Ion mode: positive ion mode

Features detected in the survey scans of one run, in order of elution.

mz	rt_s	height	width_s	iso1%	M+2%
204.123	635	8.3e3	2	-	-
177.112	635	6.8e3	6	-	-
191.127	635	6.7e3	3	-	-
165.112	635	5.2e4	2	-	-
158.963	635	4.3e4	3	-	-
217.104	635	2.7e4	3	-	-
148.086	635	2.1e4	3	-	-
110.071	635	1.3e4	7	-	-
189.113	635	1.3e4	6	-	-
207.125	635	9.2e3	2	-	-
620.433	635	9.1e3	3	36	-
162.102	635	7.9e3	7	-	-
190.110	635	6.3e3	7	-	-
393.208	636	3.4e4	2	-	-
309.088	636	2.9e4	2	-	-
163.097	636	1.3e4	8	-	-
312.193	636	1.1e4	1	-	-
213.111	636	7.4e3	4	-	-
352.893	636	6.4e3	2	-	-
723.493	636	4.5e4	2	-	-
912.518	636	3.7e4	1	-	-
432.167	636	3.2e4	1	-	-
794.590	636	2.6e4	2	-	-
437.235	636	2.5e4	2	-	-
828.554	636	2.4e4	2	-	-
344.301	636	1.4e4	2	-	-
854.566	636	7.1e3	2	-	-
786.884	636	5.8e4	1	-	-
321.210	636	5.5e4	2	25	-
198.938	636	5.2e4	2	-	-
232.927	636	4.8e4	2	-	-
474.833	636	4.0e4	1	-	-
494.811	636	3.6e4	2	-	-
726.551	636	3.3e4	2	-	-
870.548	636	3.1e4	2	-	-
477.756	636	3.0e4	2	-	-
754.538	636	2.6e4	2	35	-
458.855	636	2.4e4	1	-	-
826.555	636	2.2e4	2	-	-
833.598	636	2.2e4	2	-	-
